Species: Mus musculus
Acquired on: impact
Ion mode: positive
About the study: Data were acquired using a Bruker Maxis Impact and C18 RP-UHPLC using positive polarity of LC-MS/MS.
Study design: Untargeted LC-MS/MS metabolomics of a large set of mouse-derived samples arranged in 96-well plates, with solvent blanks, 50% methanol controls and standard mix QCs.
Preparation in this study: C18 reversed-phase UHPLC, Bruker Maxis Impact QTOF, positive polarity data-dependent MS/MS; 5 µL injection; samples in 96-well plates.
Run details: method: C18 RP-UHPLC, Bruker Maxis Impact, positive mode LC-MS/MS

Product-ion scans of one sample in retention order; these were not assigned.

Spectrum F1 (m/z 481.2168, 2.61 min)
mz=86.0944 | i=34
mz=110.0687 | i=18
mz=120.0764 | i=11
mz=129.0970 | i=28
mz=136.0716 | i=67
mz=175.0814 | i=10
mz=193.0912 | i=100
mz=221.0855 | i=17
mz=231.1149 | i=17
mz=261.1384 | i=20

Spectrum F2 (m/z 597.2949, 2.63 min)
mz=120.0768 | i=8
mz=276.1250 | i=7
mz=277.1099 | i=7
mz=287.1410 | i=24
mz=294.1353 | i=4
mz=304.1669 | i=11
mz=433.2061 | i=9
mz=450.2314 | i=22
mz=451.2343 | i=6
mz=597.2952 | i=100

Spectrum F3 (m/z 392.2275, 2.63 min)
mz=84.0420 | i=30
mz=86.0940 | i=25
mz=128.0769 | i=23
mz=129.0982 | i=100
mz=132.0973 | i=38
mz=169.1276 | i=41
mz=211.1117 | i=30
mz=239.1058 | i=26
mz=240.1261 | i=39
mz=268.1600 | i=35

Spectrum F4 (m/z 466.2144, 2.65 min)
mz=86.0939 | i=18
mz=136.0708 | i=26
mz=143.1129 | i=100
mz=165.0488 | i=17
mz=171.1069 | i=31
mz=182.0749 | i=16
mz=216.0581 | i=34
mz=237.0791 | i=30
mz=262.0622 | i=38
mz=279.0883 | i=21

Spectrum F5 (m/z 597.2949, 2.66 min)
mz=120.0766 | i=10
mz=276.1249 | i=7
mz=277.1093 | i=7
mz=287.1407 | i=25
mz=288.1440 | i=5
mz=304.1667 | i=12
mz=433.2055 | i=9
mz=450.2311 | i=23
mz=451.2343 | i=6
mz=597.2946 | i=100

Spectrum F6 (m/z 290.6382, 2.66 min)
mz=70.0638 | i=18
mz=84.0785 | i=36
mz=103.0513 | i=22
mz=120.0764 | i=100
mz=121.0802 | i=9
mz=129.0977 | i=49
mz=130.0815 | i=14
mz=147.1074 | i=15
mz=240.1267 | i=16
mz=244.1584 | i=12

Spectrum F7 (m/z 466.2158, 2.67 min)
mz=86.0941 | i=23
mz=136.0712 | i=27
mz=143.1131 | i=100
mz=165.0494 | i=18
mz=171.1074 | i=27
mz=182.0751 | i=16
mz=216.0586 | i=35
mz=237.0794 | i=26
mz=262.0626 | i=32
mz=279.0890 | i=17

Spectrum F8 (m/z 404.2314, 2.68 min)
mz=105.0625 | i=23
mz=115.0828 | i=21
mz=129.0979 | i=100
mz=198.1176 | i=28
mz=216.0914 | i=34
mz=216.1272 | i=33
mz=226.1114 | i=37
mz=257.1513 | i=30
mz=258.1366 | i=45
mz=372.2131 | i=60

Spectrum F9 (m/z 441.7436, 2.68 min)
mz=70.0635 | i=30
mz=84.0421 | i=51
mz=84.0789 | i=34
mz=110.0677 | i=92
mz=129.0975 | i=55
mz=217.1276 | i=34
mz=231.1167 | i=100
mz=244.1579 | i=31
mz=246.1565 | i=31
mz=251.1463 | i=37

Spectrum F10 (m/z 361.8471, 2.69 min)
mz=70.0650 | i=35
mz=84.0418 | i=53
mz=84.0776 | i=31
mz=110.0677 | i=100
mz=120.0773 | i=51
mz=129.0975 | i=90
mz=130.0446 | i=57
mz=136.0710 | i=32
mz=176.1129 | i=23
mz=217.1258 | i=33

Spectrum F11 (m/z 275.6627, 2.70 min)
mz=70.0639 | i=11
mz=91.0516 | i=15
mz=112.0831 | i=20
mz=119.0452 | i=18
mz=136.0711 | i=100
mz=137.0737 | i=9
mz=180.0963 | i=12
mz=185.0975 | i=27
mz=197.1225 | i=9
mz=239.1429 | i=62

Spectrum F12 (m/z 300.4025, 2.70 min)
mz=103.0512 | i=23
mz=110.0678 | i=88
mz=120.0768 | i=100
mz=121.0798 | i=9
mz=185.0969 | i=11
mz=207.1174 | i=25
mz=211.1119 | i=53
mz=217.1017 | i=8
mz=228.1382 | i=25
mz=235.1113 | i=17

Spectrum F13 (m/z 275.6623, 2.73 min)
mz=70.0637 | i=17
mz=91.0513 | i=17
mz=103.0512 | i=13
mz=112.0830 | i=20
mz=119.0450 | i=19
mz=120.0769 | i=46
mz=129.0974 | i=12
mz=136.0708 | i=100
mz=185.0972 | i=24
mz=239.1422 | i=56

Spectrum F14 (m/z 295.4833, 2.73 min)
mz=70.0635 | i=16
mz=84.0420 | i=11
mz=84.0782 | i=26
mz=103.0510 | i=11
mz=110.0677 | i=100
mz=120.0765 | i=53
mz=129.0978 | i=60
mz=176.1122 | i=34
mz=181.0545 | i=12
mz=226.1113 | i=20

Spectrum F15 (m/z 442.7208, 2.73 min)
mz=70.0637 | i=18
mz=110.0676 | i=82
mz=129.0978 | i=72
mz=176.1127 | i=23
mz=198.0811 | i=21
mz=226.0751 | i=23
mz=226.1111 | i=17
mz=263.1305 | i=100
mz=264.1339 | i=18
mz=354.1653 | i=20

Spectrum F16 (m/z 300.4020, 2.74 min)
mz=70.0636 | i=16
mz=103.0513 | i=24
mz=110.0678 | i=100
mz=120.0769 | i=100
mz=121.0786 | i=10
mz=207.1180 | i=24
mz=211.1115 | i=56
mz=217.1015 | i=9
mz=228.1381 | i=24
mz=235.1113 | i=18

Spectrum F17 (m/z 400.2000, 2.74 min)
mz=84.0782 | i=26
mz=110.0674 | i=100
mz=120.0766 | i=51
mz=129.0978 | i=98
mz=136.0699 | i=23
mz=207.1159 | i=37
mz=211.1120 | i=44
mz=228.1387 | i=28
mz=231.1163 | i=36
mz=235.1111 | i=25

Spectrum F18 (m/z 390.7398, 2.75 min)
mz=86.0940 | i=29
mz=115.0828 | i=29
mz=129.0978 | i=29
mz=169.1278 | i=54
mz=185.1584 | i=37
mz=198.1173 | i=37
mz=226.1109 | i=63
mz=257.1523 | i=46
mz=258.1364 | i=65
mz=372.2115 | i=100

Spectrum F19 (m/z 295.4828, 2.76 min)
mz=70.0629 | i=17
mz=84.0418 | i=12
mz=84.0784 | i=33
mz=103.0512 | i=13
mz=110.0676 | i=100
mz=120.0765 | i=52
mz=129.0977 | i=62
mz=176.1123 | i=29
mz=181.0539 | i=11
mz=226.1110 | i=16

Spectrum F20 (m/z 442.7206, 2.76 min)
mz=70.0637 | i=26
mz=84.0421 | i=21
mz=86.0933 | i=20
mz=110.0672 | i=100
mz=120.0763 | i=15
mz=129.0975 | i=70
mz=198.0808 | i=16
mz=226.1113 | i=22
mz=231.1161 | i=45
mz=263.1296 | i=49

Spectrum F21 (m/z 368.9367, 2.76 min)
mz=70.0634 | i=22
mz=84.0784 | i=39
mz=110.0675 | i=40
mz=120.0764 | i=47
mz=129.0976 | i=100
mz=136.0708 | i=21
mz=226.1471 | i=24
mz=231.1156 | i=30
mz=266.1521 | i=20
mz=310.1667 | i=19

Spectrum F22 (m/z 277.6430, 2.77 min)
mz=84.0782 | i=9
mz=103.0517 | i=13
mz=107.0462 | i=7
mz=120.0761 | i=100
mz=121.0606 | i=5
mz=121.0789 | i=5
mz=129.0989 | i=12
mz=135.0754 | i=5
mz=136.0712 | i=15
mz=239.1426 | i=5

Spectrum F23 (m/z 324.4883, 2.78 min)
mz=110.0673 | i=100
mz=120.0764 | i=61
mz=162.0961 | i=10
mz=166.0551 | i=11
mz=166.0799 | i=8
mz=175.1127 | i=11
mz=207.1163 | i=34
mz=217.1003 | i=14
mz=235.1103 | i=42
mz=322.1759 | i=7

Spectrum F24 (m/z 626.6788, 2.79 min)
mz=110.0673 | i=41
mz=226.1101 | i=78
mz=231.1152 | i=59
mz=355.1494 | i=70
mz=488.7841 | i=49
mz=519.2965 | i=92
mz=549.6270 | i=92
mz=549.9620 | i=100
mz=550.2938 | i=61
mz=590.3248 | i=42

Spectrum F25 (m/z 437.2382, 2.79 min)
mz=86.0937 | i=12
mz=175.1125 | i=24
mz=185.0965 | i=11
mz=253.1569 | i=38
mz=270.1829 | i=9
mz=271.1671 | i=8
mz=288.1927 | i=100
mz=289.1953 | i=13
mz=305.1498 | i=33
mz=435.2564 | i=73

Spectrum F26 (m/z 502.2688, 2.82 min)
mz=86.0936 | i=23
mz=101.0672 | i=17
mz=132.0966 | i=24
mz=197.1210 | i=37
mz=215.1309 | i=48
mz=240.0889 | i=24
mz=242.1408 | i=85
mz=243.1252 | i=100
mz=260.1508 | i=26
mz=371.1788 | i=16

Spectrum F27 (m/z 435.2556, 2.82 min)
mz=86.0934 | i=14
mz=115.0823 | i=9
mz=175.1119 | i=26
mz=185.0962 | i=10
mz=253.1561 | i=39
mz=270.1819 | i=9
mz=288.1921 | i=100
mz=289.1952 | i=13
mz=305.1494 | i=31
mz=435.2556 | i=69

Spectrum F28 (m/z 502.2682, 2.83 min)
mz=86.0935 | i=30
mz=101.0673 | i=19
mz=129.0606 | i=17
mz=132.0965 | i=29
mz=197.1207 | i=42
mz=215.1306 | i=50
mz=240.0886 | i=24
mz=242.1405 | i=87
mz=243.1247 | i=100
mz=260.1501 | i=24

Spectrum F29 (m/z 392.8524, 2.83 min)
mz=70.0635 | i=14
mz=84.0780 | i=23
mz=110.0670 | i=100
mz=129.0970 | i=94
mz=136.0703 | i=20
mz=217.1246 | i=15
mz=226.1455 | i=31
mz=266.1507 | i=20
mz=310.1643 | i=28
mz=377.1786 | i=24

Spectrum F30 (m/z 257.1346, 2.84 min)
mz=70.0632 | i=10
mz=83.0570 | i=7
mz=86.0936 | i=16
mz=93.0422 | i=6
mz=110.0668 | i=100
mz=111.0702 | i=6
mz=120.0760 | i=25
mz=166.0546 | i=8
mz=178.1281 | i=5
mz=235.1100 | i=10

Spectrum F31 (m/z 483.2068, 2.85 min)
mz=84.0778 | i=12
mz=104.0487 | i=11
mz=127.0814 | i=50
mz=129.0969 | i=100
mz=175.0823 | i=31
mz=226.1448 | i=11
mz=245.0663 | i=7
mz=260.0959 | i=9
mz=261.0803 | i=8
mz=406.1974 | i=6

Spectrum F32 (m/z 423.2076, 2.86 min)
mz=119.0443 | i=6
mz=132.0965 | i=6
mz=136.0701 | i=100
mz=137.0732 | i=10
mz=147.0379 | i=7
mz=181.0898 | i=23
mz=197.1206 | i=8
mz=202.0782 | i=5
mz=242.1403 | i=17
mz=243.1246 | i=10

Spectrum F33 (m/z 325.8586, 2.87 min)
mz=70.0632 | i=18
mz=84.0779 | i=25
mz=129.0966 | i=100
mz=136.0699 | i=81
mz=175.1118 | i=34
mz=230.1403 | i=17
mz=233.1192 | i=15
mz=235.1344 | i=14
mz=256.1554 | i=14
mz=274.1755 | i=17

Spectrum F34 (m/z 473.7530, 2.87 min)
mz=129.0970 | i=20
mz=132.0966 | i=10
mz=136.0700 | i=100
mz=137.0732 | i=10
mz=169.1268 | i=20
mz=181.0900 | i=19
mz=197.1204 | i=13
mz=239.1407 | i=10
mz=240.1249 | i=12
mz=399.2446 | i=9

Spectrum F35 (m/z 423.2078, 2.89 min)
mz=119.0443 | i=6
mz=132.0965 | i=7
mz=136.0701 | i=100
mz=137.0731 | i=10
mz=147.0382 | i=6
mz=181.0899 | i=22
mz=197.1206 | i=8
mz=202.0784 | i=5
mz=242.1404 | i=17
mz=243.1254 | i=9

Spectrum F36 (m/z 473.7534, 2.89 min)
mz=129.0971 | i=26
mz=132.0966 | i=10
mz=136.0702 | i=100
mz=137.0732 | i=11
mz=147.0381 | i=9
mz=169.1267 | i=21
mz=181.0898 | i=19
mz=197.1211 | i=12
mz=239.1407 | i=9
mz=240.1252 | i=12

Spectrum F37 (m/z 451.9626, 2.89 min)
mz=104.0489 | i=27
mz=110.0666 | i=27
mz=129.0970 | i=100
mz=155.0767 | i=28
mz=173.1215 | i=24
mz=175.0830 | i=23
mz=226.1458 | i=46
mz=231.1149 | i=31
mz=266.1505 | i=22
mz=310.1645 | i=26

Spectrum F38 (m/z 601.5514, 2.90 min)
mz=84.0780 | i=9
mz=129.0969 | i=100
mz=173.0856 | i=11
mz=216.1255 | i=15
mz=217.1259 | i=10
mz=226.1460 | i=49
mz=231.1149 | i=10
mz=266.1504 | i=9
mz=310.1645 | i=13
mz=407.2134 | i=19

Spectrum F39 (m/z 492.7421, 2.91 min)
mz=72.0787 | i=27
mz=86.0934 | i=41
mz=136.0703 | i=77
mz=185.0851 | i=29
mz=185.1571 | i=68
mz=227.1049 | i=100
mz=244.1305 | i=42
mz=357.2101 | i=38
mz=366.1514 | i=54
mz=456.2753 | i=33

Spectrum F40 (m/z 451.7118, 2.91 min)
mz=104.0489 | i=24
mz=110.0664 | i=26
mz=129.0970 | i=100
mz=136.0698 | i=24
mz=155.0768 | i=22
mz=173.1213 | i=62
mz=201.1157 | i=22
mz=226.1461 | i=43
mz=231.1144 | i=25
mz=329.1694 | i=26

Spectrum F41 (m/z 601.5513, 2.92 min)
mz=84.0778 | i=9
mz=129.0969 | i=100
mz=130.0998 | i=8
mz=157.0903 | i=8
mz=216.1257 | i=17
mz=217.1252 | i=8
mz=226.1460 | i=39
mz=231.1150 | i=9
mz=310.1645 | i=11
mz=407.2130 | i=17

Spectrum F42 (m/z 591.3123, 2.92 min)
mz=161.0851 | i=22
mz=171.0697 | i=38
mz=173.0849 | i=26
mz=189.0791 | i=52
mz=233.1398 | i=34
mz=270.1338 | i=100
mz=271.1371 | i=15
mz=286.1644 | i=25
mz=288.1436 | i=48
mz=359.1781 | i=27

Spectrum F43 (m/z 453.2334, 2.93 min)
mz=104.0490 | i=21
mz=110.0668 | i=34
mz=129.0967 | i=100
mz=155.0770 | i=26
mz=173.1208 | i=47
mz=175.0832 | i=21
mz=226.1452 | i=43
mz=231.1138 | i=26
mz=310.1629 | i=23
mz=329.1689 | i=26

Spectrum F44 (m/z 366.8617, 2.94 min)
mz=84.0778 | i=35
mz=125.0658 | i=30
mz=127.0815 | i=23
mz=129.0968 | i=100
mz=130.0601 | i=20
mz=159.0852 | i=51
mz=244.1556 | i=34
mz=256.1342 | i=54
mz=284.1278 | i=56
mz=355.1841 | i=25

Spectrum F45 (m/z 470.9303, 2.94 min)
mz=86.0932 | i=21
mz=129.0968 | i=48
mz=173.1214 | i=100
mz=198.1157 | i=20
mz=216.0894 | i=24
mz=216.1251 | i=22
mz=226.1092 | i=34
mz=257.1509 | i=19
mz=258.1345 | i=29
mz=372.2094 | i=70

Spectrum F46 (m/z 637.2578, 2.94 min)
mz=157.0907 | i=16
mz=169.0899 | i=6
mz=185.0845 | i=32
mz=189.0793 | i=11
mz=217.0731 | i=41
mz=253.1081 | i=25
mz=288.1074 | i=15
mz=350.1572 | i=100
mz=351.1602 | i=23
mz=421.1916 | i=15

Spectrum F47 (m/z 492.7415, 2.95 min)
mz=86.0938 | i=49
mz=129.0965 | i=58
mz=136.0700 | i=83
mz=185.1568 | i=54
mz=227.1042 | i=88
mz=244.1299 | i=29
mz=251.0594 | i=32
mz=265.0758 | i=100
mz=357.2082 | i=33
mz=366.1496 | i=36

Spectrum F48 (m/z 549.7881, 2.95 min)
mz=84.0777 | i=14
mz=127.0808 | i=26
mz=129.0968 | i=100
mz=175.0827 | i=18
mz=244.1555 | i=35
mz=256.1341 | i=29
mz=284.1278 | i=60
mz=355.1837 | i=21
mz=397.2079 | i=18
mz=525.2617 | i=15

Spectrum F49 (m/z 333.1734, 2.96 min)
mz=70.0630 | i=16
mz=84.0416 | i=17
mz=84.0776 | i=22
mz=86.0932 | i=28
mz=110.0666 | i=100
mz=120.0755 | i=21
mz=129.0964 | i=71
mz=176.1108 | i=41
mz=226.1090 | i=20
mz=263.1279 | i=34

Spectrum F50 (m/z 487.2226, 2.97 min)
mz=119.0442 | i=9
mz=129.0965 | i=13
mz=136.0697 | i=100
mz=137.0730 | i=11
mz=147.0378 | i=10
mz=181.0895 | i=14
mz=226.1090 | i=12
mz=292.1171 | i=13
mz=390.1500 | i=12
mz=407.1757 | i=12

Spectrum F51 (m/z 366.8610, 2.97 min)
mz=84.0776 | i=37
mz=125.0653 | i=27
mz=127.0814 | i=25
mz=129.0962 | i=100
mz=130.0597 | i=19
mz=159.0850 | i=47
mz=244.1553 | i=33
mz=256.1336 | i=55
mz=284.1276 | i=53
mz=355.1835 | i=21

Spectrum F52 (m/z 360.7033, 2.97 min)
mz=70.0628 | i=18
mz=84.0781 | i=18
mz=129.0964 | i=100
mz=136.0692 | i=20
mz=210.1514 | i=12
mz=230.1404 | i=32
mz=256.1554 | i=18
mz=279.1224 | i=16
mz=311.1939 | i=11
mz=329.2051 | i=27

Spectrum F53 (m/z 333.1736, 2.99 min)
mz=70.0629 | i=17
mz=84.0414 | i=18
mz=84.0776 | i=28
mz=86.0930 | i=25
mz=110.0665 | i=100
mz=120.0754 | i=21
mz=129.0966 | i=66
mz=176.1108 | i=39
mz=226.1093 | i=18
mz=263.1272 | i=22

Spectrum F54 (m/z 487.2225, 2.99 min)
mz=119.0441 | i=9
mz=129.0967 | i=13
mz=136.0697 | i=100
mz=137.0729 | i=11
mz=147.0374 | i=11
mz=181.0896 | i=14
mz=226.1090 | i=11
mz=292.1169 | i=13
mz=390.1500 | i=11
mz=407.1758 | i=11

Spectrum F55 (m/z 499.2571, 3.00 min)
mz=86.0932 | i=43
mz=110.0665 | i=65
mz=129.0962 | i=68
mz=131.1123 | i=33
mz=226.1091 | i=20
mz=235.1093 | i=21
mz=244.1190 | i=32
mz=263.1278 | i=100
mz=264.1315 | i=18
mz=466.2593 | i=19

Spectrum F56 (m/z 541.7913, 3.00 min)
mz=129.0970 | i=16
mz=130.0440 | i=10
mz=147.0699 | i=46
mz=216.0893 | i=19
mz=216.1245 | i=19
mz=227.0927 | i=12
mz=244.1189 | i=100
mz=245.1218 | i=14
mz=512.2620 | i=9
mz=530.2722 | i=13

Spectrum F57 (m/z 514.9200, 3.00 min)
mz=70.0628 | i=13
mz=84.0776 | i=22
mz=129.0966 | i=66
mz=130.0441 | i=48
mz=136.0693 | i=100
mz=147.0698 | i=36
mz=226.1091 | i=15
mz=226.1446 | i=17
mz=299.1933 | i=16
mz=497.2288 | i=15

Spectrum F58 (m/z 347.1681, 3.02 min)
mz=70.0633 | i=13
mz=84.0779 | i=43
mz=120.0759 | i=78
mz=129.0971 | i=100
mz=181.1266 | i=10
mz=226.1461 | i=11
mz=240.1248 | i=25
mz=258.1354 | i=11
mz=301.1751 | i=15
mz=310.1639 | i=15

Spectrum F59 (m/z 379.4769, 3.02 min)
mz=84.0416 | i=53
mz=84.0784 | i=51
mz=86.0933 | i=30
mz=115.0815 | i=27
mz=120.0756 | i=54
mz=129.0968 | i=100
mz=130.0442 | i=46
mz=136.0701 | i=56
mz=253.1559 | i=85
mz=270.1814 | i=25

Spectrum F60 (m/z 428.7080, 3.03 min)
mz=70.0636 | i=22
mz=157.0907 | i=100
mz=185.0842 | i=51
mz=195.1043 | i=20
mz=199.1000 | i=44
mz=227.0942 | i=75
mz=247.1017 | i=15
mz=282.1330 | i=18
mz=324.1442 | i=32
mz=411.1714 | i=24

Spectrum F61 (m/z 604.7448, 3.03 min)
mz=129.0971 | i=78
mz=133.0555 | i=76
mz=175.0827 | i=17
mz=227.0574 | i=28
mz=244.0832 | i=100
mz=261.0804 | i=21
mz=315.1175 | i=38
mz=376.1030 | i=27
mz=406.1967 | i=26
mz=447.1371 | i=18

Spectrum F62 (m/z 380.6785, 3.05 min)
mz=84.0418 | i=14
mz=110.0670 | i=19
mz=120.0761 | i=100
mz=136.0706 | i=39
mz=165.0490 | i=12
mz=231.1151 | i=21
mz=245.1188 | i=11
mz=268.1179 | i=15
mz=287.1390 | i=68
mz=304.1658 | i=23

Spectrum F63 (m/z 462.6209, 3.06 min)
mz=84.0780 | i=31
mz=86.0936 | i=21
mz=129.0971 | i=100
mz=136.0707 | i=27
mz=225.1626 | i=13
mz=229.1457 | i=15
mz=253.1562 | i=72
mz=270.1827 | i=23
mz=340.1738 | i=19
mz=400.2879 | i=20

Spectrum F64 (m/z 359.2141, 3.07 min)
mz=86.0932 | i=62
mz=110.0190 | i=10
mz=113.1022 | i=12
mz=132.0959 | i=23
mz=138.0853 | i=22
mz=141.0958 | i=62
mz=155.1108 | i=95
mz=166.0789 | i=18
mz=183.1049 | i=53
mz=200.1307 | i=100

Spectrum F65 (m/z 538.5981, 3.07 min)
mz=84.0777 | i=31
mz=129.0967 | i=63
mz=136.0695 | i=100
mz=183.1407 | i=31
mz=200.0942 | i=42
mz=201.0784 | i=42
mz=299.1259 | i=71
mz=299.1948 | i=51
mz=327.1202 | i=32
mz=497.2252 | i=33

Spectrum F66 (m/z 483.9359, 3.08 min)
mz=84.0415 | i=10
mz=84.0773 | i=17
mz=86.0936 | i=13
mz=129.0967 | i=100
mz=130.0437 | i=32
mz=136.0691 | i=11
mz=147.0702 | i=26
mz=169.0894 | i=10
mz=215.1292 | i=10
mz=240.1240 | i=14

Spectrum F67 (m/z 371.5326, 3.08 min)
mz=84.0782 | i=39
mz=125.0652 | i=25
mz=129.0966 | i=100
mz=144.0951 | i=29
mz=159.0852 | i=47
mz=161.1217 | i=25
mz=256.1338 | i=55
mz=258.1700 | i=44
mz=284.1277 | i=47
mz=369.1982 | i=24

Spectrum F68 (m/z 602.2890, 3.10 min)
mz=200.1308 | i=36
mz=216.0886 | i=37
mz=226.0726 | i=21
mz=228.1245 | i=18
mz=244.0824 | i=100
mz=245.0849 | i=13
mz=341.0951 | i=17
mz=358.1208 | i=76
mz=359.1201 | i=16
mz=471.2003 | i=21

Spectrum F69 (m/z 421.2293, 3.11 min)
mz=86.0933 | i=89
mz=110.0665 | i=100
mz=115.0815 | i=50
mz=129.0960 | i=68
mz=132.0960 | i=58
mz=155.0856 | i=47
mz=226.1091 | i=58
mz=231.1139 | i=91
mz=266.1133 | i=79
mz=323.1315 | i=45

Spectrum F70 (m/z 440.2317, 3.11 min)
mz=84.0778 | i=26
mz=86.0930 | i=24
mz=120.0764 | i=21
mz=129.0957 | i=100
mz=136.0697 | i=41
mz=147.0378 | i=46
mz=204.0922 | i=28
mz=206.1076 | i=18
mz=244.1194 | i=22
mz=292.1857 | i=18

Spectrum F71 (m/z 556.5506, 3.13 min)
mz=129.0965 | i=46
mz=173.1213 | i=100
mz=198.1156 | i=27
mz=201.1148 | i=24
mz=216.0894 | i=23
mz=216.1252 | i=22
mz=226.1091 | i=52
mz=383.1875 | i=42
mz=400.2136 | i=47
mz=425.2330 | i=21

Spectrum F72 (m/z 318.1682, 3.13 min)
mz=86.0929 | i=21
mz=132.0759 | i=5
mz=144.0738 | i=10
mz=146.0536 | i=37
mz=147.0572 | i=4
mz=159.0844 | i=14
mz=170.0526 | i=4
mz=188.0627 | i=100
mz=189.0659 | i=10
mz=205.0882 | i=8

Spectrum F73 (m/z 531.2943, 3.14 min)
mz=86.0934 | i=37
mz=129.0970 | i=57
mz=169.1262 | i=97
mz=185.1573 | i=84
mz=198.1155 | i=48
mz=226.1091 | i=100
mz=354.1993 | i=39
mz=383.1882 | i=76
mz=400.2132 | i=67
mz=425.2330 | i=46

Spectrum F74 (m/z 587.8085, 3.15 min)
mz=86.0934 | i=70
mz=129.0972 | i=60
mz=136.0701 | i=100
mz=173.1219 | i=77
mz=226.1095 | i=97
mz=231.1150 | i=63
mz=355.1481 | i=81
mz=519.2945 | i=81
mz=549.6255 | i=71
mz=549.9609 | i=71

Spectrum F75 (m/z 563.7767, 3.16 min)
mz=86.0932 | i=24
mz=110.0672 | i=37
mz=129.0969 | i=67
mz=159.0866 | i=25
mz=197.1205 | i=34
mz=215.1305 | i=66
mz=218.1406 | i=28
mz=240.0888 | i=31
mz=263.1284 | i=100
mz=428.2704 | i=38

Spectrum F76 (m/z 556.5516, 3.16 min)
mz=84.0416 | i=38
mz=110.0671 | i=33
mz=129.0966 | i=41
mz=130.0443 | i=92
mz=147.0701 | i=71
mz=173.1212 | i=35
mz=217.0732 | i=99
mz=217.1248 | i=53
mz=245.0669 | i=100
mz=245.1184 | i=39

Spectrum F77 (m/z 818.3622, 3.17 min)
mz=169.1269 | i=20
mz=197.1207 | i=23
mz=217.1252 | i=18
mz=245.1188 | i=24
mz=249.1003 | i=22
mz=326.1586 | i=36
mz=346.1626 | i=16
mz=493.2107 | i=95
mz=494.2137 | i=26
mz=818.3623 | i=100

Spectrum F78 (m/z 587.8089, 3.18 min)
mz=86.0937 | i=66
mz=110.0672 | i=72
mz=129.0972 | i=85
mz=136.0696 | i=88
mz=226.1101 | i=100
mz=231.1146 | i=68
mz=355.1479 | i=73
mz=519.2943 | i=81
mz=549.6244 | i=76
mz=549.9588 | i=81

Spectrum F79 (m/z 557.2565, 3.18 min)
mz=86.0933 | i=14
mz=110.0676 | i=15
mz=129.0966 | i=15
mz=130.0443 | i=29
mz=147.0704 | i=26
mz=185.0847 | i=24
mz=217.0733 | i=33
mz=217.1248 | i=17
mz=229.1461 | i=100
mz=245.0674 | i=33

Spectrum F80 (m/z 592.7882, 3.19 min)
mz=86.0934 | i=7
mz=136.0702 | i=100
mz=137.0737 | i=8
mz=148.0545 | i=6
mz=171.1061 | i=7
mz=249.1503 | i=12
mz=261.1343 | i=21
mz=277.1441 | i=6
mz=334.1635 | i=29
mz=335.1660 | i=5

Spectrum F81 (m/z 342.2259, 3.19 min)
mz=70.0634 | i=19
mz=86.0935 | i=17
mz=120.0763 | i=8
mz=129.0970 | i=7
mz=136.0693 | i=4
mz=183.1400 | i=9
mz=185.1563 | i=7
mz=211.1336 | i=6
mz=229.1456 | i=100
mz=230.1491 | i=12

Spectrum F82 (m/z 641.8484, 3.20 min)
mz=130.0450 | i=4
mz=147.0708 | i=24
mz=173.1219 | i=16
mz=201.1161 | i=8
mz=216.0902 | i=5
mz=216.1263 | i=4
mz=227.0945 | i=7
mz=244.1202 | i=100
mz=245.1230 | i=14
mz=503.2284 | i=4

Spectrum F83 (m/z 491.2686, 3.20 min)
mz=70.0635 | i=7
mz=136.0704 | i=43
mz=137.0735 | i=4
mz=229.1461 | i=100
mz=230.1494 | i=15
mz=235.1353 | i=16

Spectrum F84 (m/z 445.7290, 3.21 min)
mz=132.0969 | i=37
mz=143.1121 | i=100
mz=171.0699 | i=21
mz=171.1055 | i=56
mz=181.0535 | i=30
mz=199.0634 | i=24
mz=233.1404 | i=24
mz=282.0983 | i=18
mz=300.1070 | i=34
mz=300.1437 | i=18

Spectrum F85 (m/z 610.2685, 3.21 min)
mz=86.0935 | i=20
mz=136.0704 | i=100
mz=171.1058 | i=27
mz=182.0740 | i=19
mz=227.1059 | i=29
mz=244.1304 | i=15
mz=262.0616 | i=22
mz=279.0868 | i=16
mz=300.1433 | i=20
mz=591.2678 | i=16

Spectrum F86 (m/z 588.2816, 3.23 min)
mz=166.0800 | i=29
mz=169.1272 | i=84
mz=181.0904 | i=16
mz=197.1212 | i=68
mz=209.0842 | i=23
mz=263.1294 | i=100
mz=264.1324 | i=18
mz=326.1594 | i=62
mz=327.1623 | i=12
mz=588.2816 | i=26

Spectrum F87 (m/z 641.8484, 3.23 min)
mz=70.0633 | i=4
mz=129.0976 | i=6
mz=130.0452 | i=6
mz=147.0704 | i=26
mz=173.1220 | i=17
mz=201.1158 | i=7
mz=216.0901 | i=5
mz=227.0940 | i=7
mz=244.1201 | i=100
mz=245.1222 | i=14

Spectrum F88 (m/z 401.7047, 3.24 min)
mz=84.0420 | i=44
mz=86.0938 | i=59
mz=120.0752 | i=41
mz=129.0975 | i=35
mz=241.1202 | i=100
mz=258.1458 | i=41
mz=269.1144 | i=35
mz=286.1405 | i=68
mz=371.2271 | i=70
mz=399.2189 | i=38

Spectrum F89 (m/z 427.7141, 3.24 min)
mz=84.0415 | i=14
mz=112.0819 | i=14
mz=120.0762 | i=43
mz=136.0704 | i=100
mz=157.1028 | i=33
mz=240.1357 | i=25
mz=257.1629 | i=26
mz=285.1567 | i=39
mz=404.2260 | i=57
mz=405.2291 | i=15

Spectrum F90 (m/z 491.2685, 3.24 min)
mz=70.0629 | i=30
mz=84.0784 | i=19
mz=120.0766 | i=37
mz=129.0973 | i=64
mz=136.0703 | i=95
mz=199.1000 | i=19
mz=227.0942 | i=32
mz=229.1085 | i=21
mz=229.1460 | i=100
mz=344.1669 | i=31

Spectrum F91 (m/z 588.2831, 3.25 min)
mz=70.0636 | i=12
mz=166.0804 | i=29
mz=169.1276 | i=90
mz=181.0908 | i=18
mz=197.1216 | i=71
mz=209.0847 | i=23
mz=263.1300 | i=100
mz=264.1332 | i=18
mz=326.1600 | i=59
mz=588.2832 | i=23

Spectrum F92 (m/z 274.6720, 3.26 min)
mz=70.0631 | i=34
mz=86.0938 | i=96
mz=112.0828 | i=51
mz=115.0826 | i=23
mz=120.0766 | i=46
mz=158.0867 | i=32
mz=175.1129 | i=100
mz=185.0978 | i=27
mz=253.1574 | i=66
mz=263.1313 | i=22

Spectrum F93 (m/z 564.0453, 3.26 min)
mz=86.0940 | i=76
mz=104.0494 | i=29
mz=129.0978 | i=37
mz=132.0969 | i=32
mz=171.1063 | i=24
mz=175.0837 | i=86
mz=181.0908 | i=28
mz=187.1377 | i=23
mz=203.0780 | i=100
mz=233.1414 | i=31

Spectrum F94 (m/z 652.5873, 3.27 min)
mz=129.0970 | i=37
mz=130.0450 | i=67
mz=147.0709 | i=62
mz=169.1275 | i=47
mz=197.1216 | i=26
mz=216.0911 | i=27
mz=226.1105 | i=42
mz=427.2412 | i=100
mz=428.2404 | i=24
mz=530.2741 | i=26

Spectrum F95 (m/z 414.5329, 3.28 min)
mz=84.0426 | i=34
mz=86.0946 | i=40
mz=110.0682 | i=100
mz=129.0984 | i=79
mz=136.0353 | i=30
mz=176.1135 | i=28
mz=181.0555 | i=40
mz=217.0758 | i=43
mz=226.1123 | i=26
mz=263.1317 | i=95

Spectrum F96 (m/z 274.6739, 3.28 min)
mz=70.0635 | i=41
mz=86.0940 | i=100
mz=112.0836 | i=38
mz=115.0833 | i=20
mz=120.0772 | i=36
mz=158.0877 | i=31
mz=175.1140 | i=82
mz=185.1006 | i=19
mz=253.1592 | i=58
mz=263.1299 | i=27

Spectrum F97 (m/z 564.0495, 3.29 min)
mz=120.0773 | i=100
mz=121.0805 | i=8
mz=136.0717 | i=84
mz=182.0760 | i=15
mz=207.1071 | i=74
mz=208.1095 | i=9
mz=235.1013 | i=29
mz=283.1364 | i=13
mz=329.1408 | i=37
mz=330.1443 | i=7

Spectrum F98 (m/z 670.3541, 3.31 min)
mz=129.0991 | i=81
mz=200.0985 | i=100
mz=201.0827 | i=99
mz=216.0934 | i=71
mz=216.1296 | i=61
mz=226.1139 | i=98
mz=229.1495 | i=58
mz=354.2062 | i=64
mz=530.2820 | i=73
mz=643.3640 | i=83

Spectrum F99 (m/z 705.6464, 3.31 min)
mz=84.0429 | i=18
mz=101.0687 | i=23
mz=195.0719 | i=18
mz=213.0818 | i=20
mz=231.0922 | i=40
mz=240.0926 | i=38
mz=241.0768 | i=30
mz=263.1331 | i=100
mz=369.1331 | i=28
mz=400.1889 | i=20

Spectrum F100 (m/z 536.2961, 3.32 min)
mz=86.0949 | i=61
mz=129.0991 | i=24
mz=131.1144 | i=97
mz=136.0722 | i=100
mz=208.0920 | i=27
mz=225.1180 | i=34
mz=242.1440 | i=97
mz=247.1021 | i=26
mz=295.1587 | i=40
mz=405.2050 | i=23

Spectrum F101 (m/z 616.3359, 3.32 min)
mz=86.0947 | i=75
mz=226.1133 | i=85
mz=231.1187 | i=57
mz=244.0868 | i=58
mz=355.1539 | i=85
mz=519.3036 | i=82
mz=549.6339 | i=100
mz=549.9686 | i=93
mz=550.3041 | i=59
mz=582.6561 | i=49

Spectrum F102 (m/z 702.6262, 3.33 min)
mz=129.0995 | i=28
mz=130.0473 | i=92
mz=147.0734 | i=100
mz=173.1252 | i=78
mz=201.1195 | i=31
mz=216.0940 | i=17
mz=226.1143 | i=46
mz=354.2078 | i=36
mz=425.2440 | i=30
mz=524.3094 | i=24

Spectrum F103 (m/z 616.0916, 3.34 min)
mz=86.0950 | i=68
mz=226.1145 | i=74
mz=244.0881 | i=53
mz=355.1551 | i=79
mz=519.3055 | i=78
mz=549.6364 | i=91
mz=549.9714 | i=100
mz=550.3043 | i=63
mz=582.6589 | i=48
mz=582.9934 | i=55

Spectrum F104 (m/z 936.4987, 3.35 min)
mz=173.1252 | i=13
mz=226.1146 | i=13
mz=354.2079 | i=19
mz=515.2736 | i=13
mz=732.4202 | i=23
mz=732.9218 | i=17
mz=781.9538 | i=26
mz=782.4553 | i=22
mz=843.4792 | i=11
mz=936.4995 | i=100

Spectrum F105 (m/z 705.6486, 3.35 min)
mz=129.0997 | i=30
mz=130.0474 | i=94
mz=147.0735 | i=100
mz=173.1254 | i=85
mz=201.1195 | i=35
mz=216.0941 | i=18
mz=226.1146 | i=47
mz=354.2079 | i=38
mz=425.2441 | i=31
mz=524.3099 | i=23

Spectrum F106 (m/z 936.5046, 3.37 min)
mz=173.1263 | i=26
mz=201.1210 | i=16
mz=226.1156 | i=25
mz=354.2103 | i=32
mz=524.3134 | i=19
mz=732.4227 | i=31
mz=732.9254 | i=24
mz=781.9557 | i=34
mz=782.4581 | i=33
mz=936.5040 | i=100

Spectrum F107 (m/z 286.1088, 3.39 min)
mz=123.0428 | i=10
mz=135.0789 | i=31
mz=149.0588 | i=11
mz=151.0561 | i=8
mz=155.0147 | i=9
mz=163.0740 | i=100
mz=164.0813 | i=88
mz=165.0849 | i=9
mz=179.0505 | i=8
mz=197.0611 | i=51

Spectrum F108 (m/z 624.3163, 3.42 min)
mz=245.0766 | i=3
mz=477.9895 | i=4
mz=540.0048 | i=10
mz=558.0152 | i=4
mz=622.0278 | i=100

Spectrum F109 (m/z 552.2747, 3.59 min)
mz=136.0754 | i=100
mz=165.0547 | i=12
mz=182.0811 | i=16
mz=183.1493 | i=25
mz=211.1439 | i=14
mz=268.1658 | i=14
mz=293.1142 | i=13
mz=299.1392 | i=48
mz=327.1338 | i=22
mz=351.2041 | i=11

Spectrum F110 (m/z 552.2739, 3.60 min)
mz=136.0754 | i=100
mz=165.0543 | i=13
mz=182.0811 | i=15
mz=183.1495 | i=25
mz=211.1434 | i=15
mz=268.1655 | i=14
mz=293.1128 | i=12
mz=299.1387 | i=45
mz=327.1338 | i=23
mz=351.2025 | i=11

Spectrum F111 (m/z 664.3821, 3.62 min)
mz=120.0802 | i=8
mz=136.0755 | i=12
mz=199.1072 | i=22
mz=227.1022 | i=39
mz=243.1333 | i=14
mz=261.1439 | i=7
mz=283.1443 | i=15
mz=311.1382 | i=5
mz=358.1972 | i=100
mz=359.1995 | i=10

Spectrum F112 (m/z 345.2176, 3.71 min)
mz=70.0649 | i=14
mz=110.0699 | i=100
mz=138.0636 | i=7
mz=178.1317 | i=46
mz=183.1470 | i=7
mz=206.1263 | i=7
mz=223.1524 | i=82
mz=224.1549 | i=11
mz=229.1523 | i=14
mz=251.1470 | i=43

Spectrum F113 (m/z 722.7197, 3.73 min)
mz=120.0792 | i=94
mz=129.1004 | i=27
mz=136.0736 | i=39
mz=217.1310 | i=48
mz=219.1465 | i=100
mz=227.0988 | i=38
mz=245.1252 | i=29
mz=247.1411 | i=52
mz=300.1885 | i=63
mz=527.2747 | i=28

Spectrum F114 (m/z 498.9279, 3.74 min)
mz=120.0780 | i=100
mz=129.0991 | i=28
mz=141.0987 | i=14
mz=169.0931 | i=16
mz=186.1195 | i=16
mz=199.1030 | i=15
mz=217.1287 | i=30
mz=219.1444 | i=43
mz=227.0975 | i=29
mz=247.1386 | i=17

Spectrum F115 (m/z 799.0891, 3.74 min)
mz=166.0828 | i=87
mz=169.1297 | i=80
mz=185.1610 | i=100
mz=197.1241 | i=48
mz=213.1553 | i=60
mz=226.1136 | i=47
mz=237.1181 | i=55
mz=354.2063 | i=51
mz=425.2426 | i=45
mz=524.3083 | i=56

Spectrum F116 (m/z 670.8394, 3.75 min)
mz=136.0721 | i=25
mz=173.1248 | i=71
mz=201.1189 | i=100
mz=217.1287 | i=22
mz=270.1137 | i=37
mz=300.1858 | i=48
mz=337.2167 | i=16
mz=502.2665 | i=14
mz=634.3171 | i=71
mz=635.3204 | i=28

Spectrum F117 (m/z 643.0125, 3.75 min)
mz=136.0724 | i=100
mz=155.0779 | i=33
mz=175.1147 | i=20
mz=183.1452 | i=34
mz=211.1392 | i=19
mz=249.1543 | i=60
mz=268.1599 | i=25
mz=351.1956 | i=33
mz=464.7439 | i=24
mz=530.3290 | i=26

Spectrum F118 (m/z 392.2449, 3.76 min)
mz=86.0946 | i=16
mz=103.0517 | i=3
mz=120.0776 | i=100
mz=121.0807 | i=10
mz=233.1589 | i=23
mz=234.1619 | i=3
mz=245.1798 | i=7
